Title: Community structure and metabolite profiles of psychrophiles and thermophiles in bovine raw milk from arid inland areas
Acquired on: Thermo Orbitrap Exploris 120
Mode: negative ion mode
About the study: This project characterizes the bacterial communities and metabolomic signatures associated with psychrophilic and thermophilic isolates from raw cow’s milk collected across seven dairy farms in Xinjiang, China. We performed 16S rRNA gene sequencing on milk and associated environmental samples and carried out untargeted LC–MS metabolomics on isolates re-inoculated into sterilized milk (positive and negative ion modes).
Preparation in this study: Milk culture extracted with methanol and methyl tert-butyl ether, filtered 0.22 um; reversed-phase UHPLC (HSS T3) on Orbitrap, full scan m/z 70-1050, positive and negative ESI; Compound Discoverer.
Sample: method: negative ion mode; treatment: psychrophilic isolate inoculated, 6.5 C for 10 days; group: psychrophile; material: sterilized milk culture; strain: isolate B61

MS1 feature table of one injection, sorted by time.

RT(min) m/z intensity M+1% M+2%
7.37 903.5920 1.1e5 - -
7.37 701.3446 9.0e4 - -
7.38 682.5125 1.5e5 - -
7.38 766.5403 1.4e5 - -
7.38 943.5683 1.4e5 - -
7.38 411.3849 1.3e5 - -
7.38 585.2991 1.2e5 - -
7.38 931.6142 1.2e5 - -
7.38 929.7697 1.1e5 - -
7.38 115.9210 1.5e5 - -
7.38 686.6230 1.5e5 - -
7.38 397.3689 1.1e5 - -
7.38 797.0897 1.0e5 - -
7.38 579.1443 1.0e5 - -
7.38 367.2298 9.8e4 - -
7.39 628.4266 1.5e5 - -
7.40 478.8847 1.4e5 - -
7.40 502.3942 1.2e5 - -
7.40 782.0974 1.5e5 - -
7.40 856.5268 1.2e5 - -
7.40 709.3268 1.1e5 - -
7.40 639.4648 1.1e5 - -
7.40 889.4492 1.1e5 - -
7.41 933.7329 1.5e5 - -
7.41 724.9897 1.2e5 - -
7.41 407.1874 1.1e5 - -
7.41 700.1700 1.2e5 - -
7.41 871.6700 1.0e5 - -
7.42 327.2910 2.0e5 - -
7.42 545.4258 1.7e5 - -
7.42 520.1781 1.5e5 - -
7.42 755.6975 1.4e5 - -
7.42 985.7450 1.2e5 - -
7.42 944.7588 1.7e5 - -
7.42 409.4057 1.6e5 - -
7.42 779.5008 1.4e5 - -
7.42 705.5035 1.2e5 - -
7.43 307.2284 1.9e5 - -
7.43 960.6021 1.4e5 - -
7.43 944.5708 1.4e5 - -
7.43 406.3071 1.4e5 - -
7.43 591.4662 1.4e5 - -
7.43 861.5503 1.3e5 - -
7.43 817.3234 1.5e5 - -
7.43 745.3920 1.3e5 - -
7.44 557.4257 1.7e5 - -
7.44 929.7678 1.4e5 - -
7.44 409.2202 1.3e5 - -
7.44 898.5669 9.9e4 - -
7.45 699.1353 1.4e5 - -
7.45 783.4313 1.4e5 - -
7.45 957.7998 1.3e5 - -
7.45 936.8618 1.7e5 - -
7.45 930.7080 1.5e5 - -
7.45 979.6355 1.3e5 - -
7.45 134.8656 1.2e5 - -
7.46 925.4256 1.6e5 - -
7.46 624.2594 1.4e5 - -
7.46 967.7659 1.8e5 - -
7.46 551.1955 1.8e5 - -
7.46 353.1427 1.6e5 - -
7.47 906.5463 1.5e5 - -
7.47 646.2959 1.5e5 - -
7.47 657.5319 1.5e5 - -
7.47 734.3641 1.1e5 - -
